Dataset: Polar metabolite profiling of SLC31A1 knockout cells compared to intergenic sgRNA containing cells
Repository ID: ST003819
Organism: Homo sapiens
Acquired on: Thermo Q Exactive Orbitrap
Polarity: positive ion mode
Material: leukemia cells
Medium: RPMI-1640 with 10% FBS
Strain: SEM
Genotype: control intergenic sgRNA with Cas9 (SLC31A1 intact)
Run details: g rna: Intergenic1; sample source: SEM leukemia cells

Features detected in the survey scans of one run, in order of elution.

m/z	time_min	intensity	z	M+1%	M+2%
637.304	1.58	6.6e5	1	52	-
110.071	1.58	6.6e5	-	-	-
122.071	1.58	5.8e5	-	-	-
179.093	1.58	4.6e5	-	-	-
99.055	1.58	4.4e5	-	-	-
89.618	1.58	4.3e5	-	-	-
167.034	1.58	3.9e5	-	-	-
81.617	1.58	3.7e5	-	-	-
692.295	1.58	3.7e5	-	-	-
82.951	1.58	3.6e5	-	-	-
138.066	1.58	3.0e5	-	-	-
113.132	1.58	2.7e5	-	-	-
816.573	1.58	2.7e5	-	-	-
610.183	1.58	2.6e5	-	-	-
71.085	1.58	2.4e5	-	-	-
87.623	1.60	1.9e6	-	-	-
371.315	1.60	1.1e6	1	27	-
84.284	1.60	8.2e5	-	-	-
369.351	1.60	7.1e5	-	-	-
799.601	1.60	5.6e5	-	-	-
778.535	1.60	5.2e5	-	-	-
89.953	1.60	4.8e5	-	-	-
121.028	1.60	4.0e5	-	-	-
526.431	1.60	3.7e5	-	-	-
512.415	1.60	3.6e5	-	-	-
78.503	1.60	3.2e5	-	-	-
712.524	1.60	3.0e5	-	-	-
638.570	1.60	2.7e5	-	-	-
640.585	1.60	2.5e5	-	-	-
890.658	1.60	2.5e5	-	-	-
889.574	1.60	2.2e5	-	-	-
750.539	1.62	2.0e6	1	42	-
766.571	1.62	1.8e6	1	46	-
81.394	1.62	1.4e6	-	-	-
87.511	1.62	1.1e6	-	-	-
818.604	1.62	1.0e6	1	44	-
754.534	1.62	7.0e5	1	46	-
163.081	1.62	7.0e5	-	-	-
702.562	1.62	5.6e5	-	-	-
81.505	1.62	5.6e5	-	-	-
742.536	1.62	5.1e5	1	45	-
717.589	1.62	4.7e5	-	-	-
86.951	1.62	4.3e5	-	-	-
570.457	1.62	4.0e5	-	-	-
84.396	1.62	4.0e5	-	-	-
411.361	1.62	3.7e5	-	-	-
226.180	1.62	3.5e5	-	-	-
658.508	1.62	3.3e5	-	-	-
821.584	1.62	3.2e5	-	-	-
90.290	1.62	3.0e5	-	-	-
166.026	1.62	2.8e5	-	-	-
388.342	1.62	2.8e5	-	-	-
89.952	1.62	2.3e5	-	-	-
87.063	1.62	2.3e5	-	-	-
84.620	1.64	1.7e6	-	-	-
794.564	1.64	1.7e6	1	51	-
718.536	1.64	1.6e6	-	-	-
724.526	1.64	1.5e6	-	-	-
312.326	1.64	1.2e6	-	-	-
125.000	1.64	1.2e6	-	-	-
757.554	1.64	1.2e6	-	-	-
338.341	1.64	1.2e6	1	34	-
822.633	1.64	1.1e6	-	-	-
678.468	1.64	1.1e6	1	48	-
821.622	1.64	1.0e6	-	-	-
720.550	1.64	1.0e6	-	-	-
87.734	1.64	9.7e5	-	-	-
863.627	1.64	9.4e5	1	55	-
779.574	1.64	5.5e5	-	-	-
92.732	1.64	5.0e5	-	-	-
277.179	1.64	4.8e5	-	-	-
842.658	1.64	4.5e5	1	63	-
438.378	1.64	4.1e5	-	-	-
764.556	1.64	3.8e5	-	-	-
163.132	1.64	3.8e5	-	-	-
662.438	1.64	3.6e5	-	-	-
89.840	1.64	3.4e5	-	-	-
733.587	1.64	3.2e5	-	-	-
87.846	1.64	2.9e5	-	-	-
568.217	1.64	2.6e5	-	-	-
92.731	1.64	2.4e5	-	-	-
88.512	1.64	2.2e5	-	-	-
89.617	1.64	2.2e5	-	-	-
744.588	1.66	2.3e6	1	47	-
792.552	1.66	2.2e6	-	-	-
704.523	1.66	1.7e6	1	45	-
650.438	1.66	1.4e6	1	23	-
796.581	1.66	1.3e6	-	-	-
716.556	1.66	1.2e6	-	-	-
767.538	1.66	1.1e6	-	-	-
776.552	1.66	1.1e6	-	-	-
798.597	1.66	1.1e6	-	-	-
676.452	1.66	1.0e6	1	51	-
78.174	1.66	7.4e5	-	-	-
749.584	1.66	7.1e5	-	-	-
87.398	1.66	6.5e5	-	-	-
622.406	1.66	6.2e5	-	-	-
831.569	1.66	5.9e5	-	-	-
742.572	1.66	5.6e5	-	-	-
482.404	1.66	5.3e5	-	-	-
722.509	1.66	5.0e5	-	-	-
824.613	1.66	4.7e5	-	-	-
424.363	1.66	4.5e5	-	-	-
82.951	1.66	4.0e5	-	-	-
365.135	1.66	3.9e5	-	-	-
826.628	1.66	3.9e5	-	-	-
84.731	1.66	3.3e5	-	-	-
728.556	1.66	2.8e5	-	-	-
89.729	1.66	2.5e5	-	-	-
556.441	1.66	2.5e5	-	-	-
82.955	1.66	2.4e5	-	-	-
772.618	1.67	1.9e6	-	-	-
149.010	1.67	1.3e6	-	-	-
814.684	1.67	1.1e6	1	68	-
466.175	1.67	9.1e5	-	-	-
731.604	1.67	9.1e5	-	-	-
305.247	1.67	8.3e5	-	-	-
675.541	1.67	7.8e5	-	-	-
771.568	1.67	7.0e5	-	-	-
578.271	1.67	4.9e5	-	-	-
824.648	1.67	4.4e5	-	-	-
81.618	1.67	4.1e5	-	-	-
782.600	1.67	4.1e5	-	-	-
468.389	1.67	4.0e5	-	-	-
692.521	1.67	3.5e5	-	-	-
78.285	1.67	3.4e5	-	-	-
86.066	1.67	2.3e5	-	-	-
281.174	1.69	1.3e6	-	-	-
801.618	1.69	8.5e5	1	64	-
556.302	1.69	7.4e5	-	-	-
287.236	1.69	7.3e5	-	-	-
678.503	1.69	7.0e5	1	48	-
149.047	1.69	6.5e5	-	-	-
449.148	1.69	5.6e5	-	-	-
732.581	1.69	4.6e5	-	-	-
208.178	1.69	4.4e5	-	-	-
98.984	1.69	4.4e5	-	-	-
634.407	1.69	3.6e5	-	-	-
726.537	1.69	3.0e5	-	-	-
421.317	1.69	2.9e5	-	-	-
191.179	1.69	2.4e5	-	-	-
470.068	1.71	2.4e6	1	26	-
321.242	1.71	1.7e6	1	28	-
720.587	1.71	1.6e6	-	-	-
862.624	1.71	1.4e6	-	-	-
778.571	1.71	1.2e6	-	-	-
275.112	1.71	1.1e6	-	-	-
719.539	1.71	9.5e5	-	-	-
572.334	1.71	8.3e5	-	-	-
690.540	1.71	7.1e5	1	43	-
749.621	1.71	6.5e5	-	-	-
721.555	1.71	6.4e5	-	-	-
717.559	1.71	5.2e5	-	-	-
664.526	1.71	5.1e5	-	-	-
392.253	1.71	4.6e5	-	-	-
336.326	1.71	4.5e5	-	-	-
870.690	1.71	3.4e5	-	-	-
580.360	1.71	3.2e5	-	-	-
85.394	1.71	3.0e5	-	-	-
815.633	1.73	1.9e6	1	67	-
719.575	1.73	1.7e6	-	-	-
406.999	1.73	1.5e6	-	-	-
279.159	1.73	1.5e6	-	-	-
798.631	1.73	1.4e6	1	40	-
303.231	1.73	1.4e6	1	28	-
770.601	1.73	1.3e6	1	66	-
550.350	1.73	1.2e6	-	-	-
327.008	1.73	9.4e5	-	-	-
149.078	1.73	8.8e5	-	-	-
149.072	1.73	7.8e5	-	-	-
730.572	1.73	7.7e5	-	-	-
531.291	1.73	7.4e5	-	-	-
149.040	1.73	7.4e5	-	-	-
780.586	1.73	7.1e5	-	-	-
438.972	1.73	6.9e5	-	-	-
378.968	1.73	6.3e5	-	-	-
702.538	1.73	5.4e5	-	-	-
277.216	1.73	5.4e5	-	-	-
359.148	1.73	4.8e5	-	-	-
740.520	1.73	4.6e5	-	-	-
816.536	1.73	4.6e5	-	-	-
343.187	1.73	4.4e5	-	-	-
163.020	1.73	4.4e5	-	-	-
555.290	1.73	3.7e5	-	-	-
87.509	1.73	3.5e5	-	-	-
298.200	1.73	3.5e5	-	-	-
335.157	1.73	3.4e5	-	-	-
184.070	1.73	3.4e5	-	-	-
704.489	1.73	3.1e5	-	-	-
90.290	1.73	2.9e5	-	-	-
574.349	1.73	2.7e5	-	-	-
813.680	1.75	2.0e6	-	-	-
701.555	1.75	1.5e6	-	-	-
692.556	1.75	9.6e5	-	-	-
773.622	1.75	9.4e5	-	-	-
508.303	1.75	9.2e5	-	-	-
395.291	1.75	7.6e5	-	-	-
706.586	1.75	6.4e5	-	-	-
318.131	1.75	5.8e5	-	-	-
689.556	1.75	5.6e5	-	-	-
295.226	1.75	4.7e5	-	-	-
520.508	1.75	4.6e5	-	-	-
84.731	1.75	4.0e5	-	-	-
716.522	1.75	3.4e5	-	-	-
462.966	1.75	3.1e5	-	-	-
329.138	1.75	2.7e5	-	-	-
775.638	1.77	1.2e6	1	34	-
446.992	1.77	1.1e6	-	-	-
387.192	1.77	9.5e5	-	-	-
425.010	1.77	9.3e5	-	-	-
721.591	1.77	8.1e5	-	-	-
528.271	1.77	7.2e5	-	-	-
866.037	1.77	7.1e5	-	-	-
282.206	1.77	7.1e5	-	-	-
171.138	1.77	6.2e5	-	-	-
524.334	1.77	5.7e5	-	-	-
608.391	1.77	5.2e5	-	-	-
346.164	1.77	5.0e5	-	-	-
648.627	1.77	4.8e5	-	-	-
107.085	1.77	4.7e5	-	-	-
78.779	1.77	3.6e5	-	-	-
87.733	1.77	3.4e5	-	-	-
729.588	1.77	3.4e5	-	-	-
524.371	1.79	2.1e6	1	37	-
233.153	1.79	2.1e6	1	21	-
748.615	1.79	1.6e6	-	-	-
315.107	1.79	1.4e6	-	-	-
315.141	1.79	1.3e6	-	-	-
299.161	1.79	1.3e6	-	-	-
329.004	1.79	9.7e5	-	-	-
353.078	1.79	8.1e5	-	-	-
502.040	1.79	7.9e5	-	-	-
106.013	1.79	7.0e5	-	-	-
187.148	1.79	5.7e5	-	-	-
551.353	1.79	5.2e5	-	-	-
811.664	1.79	4.8e5	-	-	-
522.319	1.79	4.7e5	-	-	-
787.662	1.79	4.5e5	-	-	-
289.216	1.79	4.5e5	-	-	-
316.118	1.79	4.3e5	-	-	-
972.730	1.79	4.2e5	-	-	-
410.940	1.79	3.9e5	-	-	-
135.117	1.79	3.6e5	-	-	-
311.221	1.79	3.5e5	-	-	-
620.390	1.79	3.3e5	-	-	-
822.594	1.79	3.1e5	-	-	-
211.180	1.79	2.9e5	-	-	-
297.169	1.79	2.7e5	-	-	-
728.556	1.79	2.5e5	-	-	-
263.164	1.81	1.2e6	-	-	-
267.195	1.81	9.4e5	-	-	-
522.355	1.81	9.1e5	1	35	-
247.169	1.81	8.7e5	-	-	-
293.210	1.81	6.8e5	-	-	-
209.117	1.81	5.9e5	-	-	-
237.112	1.81	5.6e5	-	-	-
219.174	1.81	5.5e5	-	-	-
316.211	1.81	5.0e5	-	-	-
731.574	1.81	4.7e5	-	-	-
251.164	1.81	4.6e5	-	-	-
345.205	1.81	4.3e5	-	-	-
305.211	1.81	4.0e5	-	-	-
573.337	1.81	3.9e5	-	-	-
275.200	1.81	3.4e5	-	-	-
781.589	1.81	3.1e5	-	-	-
123.044	1.81	3.1e5	-	-	-
253.179	1.81	2.2e5	-	-	-
207.174	1.83	2.2e6	-	-	-
218.138	1.83	1.3e6	-	-	-
319.226	1.83	1.2e6	-	-	-
315.195	1.83	1.1e6	-	-	-
554.286	1.83	9.4e5	-	-	-
549.978	1.83	6.0e5	-	-	-
258.149	1.83	5.7e5	-	-	-
306.125	1.83	4.9e5	-	-	-
118.067	1.83	4.9e5	-	-	-
148.051	1.83	4.4e5	-	-	-
115.075	1.83	4.4e5	-	-	-
119.085	1.83	4.1e5	-	-	-
283.190	1.83	4.1e5	-	-	-
293.175	1.83	4.0e5	-	-	-
221.117	1.83	4.0e5	-	-	-
189.164	1.83	3.9e5	-	-	-
175.148	1.83	3.5e5	-	-	-
73.065	1.83	3.5e5	-	-	-
219.101	1.83	3.3e5	-	-	-
323.222	1.83	3.2e5	-	-	-
271.205	1.83	3.2e5	-	-	-
329.211	1.83	3.1e5	-	-	-
181.086	1.83	2.9e5	-	-	-
150.014	1.83	2.9e5	-	-	-
285.184	1.83	2.7e5	-	-	-
284.221	1.85	1.8e6	-	-	-
117.091	1.85	1.0e6	-	-	-
215.143	1.85	6.4e5	-	-	-
249.185	1.85	6.2e5	-	-	-
335.221	1.85	5.9e5	-	-	-
276.159	1.85	5.8e5	-	-	-
162.076	1.85	5.2e5	-	-	-
209.060	1.85	4.6e5	-	-	-
279.231	1.85	4.4e5	-	-	-
269.211	1.85	4.3e5	-	-	-
255.122	1.85	3.9e5	-	-	-
293.195	1.85	3.9e5	-	-	-
395.035	1.85	3.9e5	-	-	-
266.084	1.85	3.7e5	-	-	-
816.700	1.85	3.5e5	-	-	-
287.200	1.85	3.5e5	-	-	-
297.242	1.85	3.5e5	-	-	-
307.190	1.85	3.2e5	-	-	-
131.086	1.85	3.1e5	-	-	-
83.049	1.85	2.8e5	-	-	-
256.154	1.85	2.8e5	-	-	-
551.975	1.85	2.3e5	-	-	-
228.196	1.87	2.4e6	-	-	-
149.013	1.87	1.1e6	-	-	-
101.060	1.87	1.0e6	-	-	-
317.210	1.87	9.7e5	-	-	-
301.216	1.87	8.1e5	-	-	-
191.164	1.87	8.0e5	-	-	-
235.169	1.87	7.7e5	-	-	-
123.080	1.87	7.1e5	-	-	-
209.153	1.87	6.0e5	-	-	-
193.159	1.87	5.0e5	-	-	-
211.169	1.87	4.9e5	-	-	-
193.122	1.87	4.8e5	-	-	-
269.138	1.87	4.0e5	-	-	-
388.211	1.87	3.9e5	-	-	-
291.195	1.87	3.8e5	-	-	-
424.026	1.87	3.6e5	-	-	-
755.573	1.87	3.1e5	-	-	-
251.200	1.87	2.8e5	-	-	-
278.094	1.88	6.5e5	-	-	-
309.227	1.88	5.1e5	-	-	-
167.107	1.88	4.6e5	-	-	-
173.081	1.88	4.4e5	-	-	-
121.101	1.88	4.2e5	-	-	-
309.206	1.88	2.8e5	-	-	-
185.077	1.88	2.8e5	-	-	-
139.112	1.88	2.7e5	-	-	-
307.226	1.88	2.3e5	-	-	-
255.159	1.90	6.1e5	-	-	-
192.138	1.90	5.9e5	-	-	-
109.101	1.90	3.7e5	-	-	-
165.091	1.90	3.4e5	-	-	-
153.091	1.90	3.1e5	-	-	-
303.195	1.90	2.7e5	-	-	-
217.107	1.92	1.1e6	-	-	-
241.170	1.92	8.6e5	-	-	-
228.123	1.92	4.8e5	-	-	-
207.159	1.92	4.2e5	-	-	-
217.158	1.92	4.1e5	-	-	-
246.068	1.92	3.3e5	-	-	-
191.179	1.92	3.3e5	-	-	-
214.180	1.92	2.8e5	-	-	-
229.199	1.92	2.6e5	-	-	-
207.138	1.92	2.6e5	-	-	-
331.153	1.92	2.5e5	-	-	-
261.185	1.92	2.4e5	-	-	-
251.185	1.94	1.9e6	-	-	-
378.987	1.94	1.7e6	1	16	-
299.200	1.94	1.1e6	-	-	-
163.133	1.94	9.0e5	-	-	-
501.114	1.94	5.6e5	-	-	-
487.099	1.94	4.9e5	-	-	-
220.133	1.94	4.3e5	-	-	-
244.206	1.94	3.6e5	-	-	-
297.130	1.94	3.4e5	-	-	-
168.138	1.94	3.0e5	-	-	-
327.141	1.94	2.9e5	-	-	-
323.016	1.94	2.6e5	-	-	-
111.080	1.94	2.3e5	-	-	-
98.071	1.96	2.0e6	-	-	-
178.123	1.96	1.4e6	-	-	-
356.014	1.96	1.2e6	-	-	-
392.170	1.96	7.9e5	-	-	-
169.133	1.96	5.5e5	-	-	-
117.055	1.96	5.3e5	-	-	-
189.069	1.96	4.7e5	-	-	-
91.054	1.96	4.4e5	-	-	-
225.148	1.96	2.9e5	-	-	-
202.118	1.96	2.6e5	-	-	-
139.075	1.96	2.4e5	-	-	-
357.087	1.98	1.5e6	1	21	-
114.037	1.98	1.3e6	-	-	-
496.339	1.98	1.2e6	-	-	-
233.081	1.98	1.1e6	-	-	-
216.196	1.98	7.8e5	-	-	-
373.061	1.98	4.8e5	-	-	-
520.333	1.98	4.1e5	-	-	-
159.065	1.98	3.4e5	-	-	-
321.019	1.98	3.4e5	-	-	-
286.201	1.98	3.3e5	-	-	-
175.075	1.98	2.7e5	-	-	-
152.107	1.98	2.7e5	-	-	-
316.198	1.98	2.6e5	-	-	-
211.133	1.98	2.5e5	-	-	-
413.188	1.98	2.4e5	-	-	-
523.359	1.98	2.3e5	-	-	-
170.117	2.00	1.2e6	-	-	-
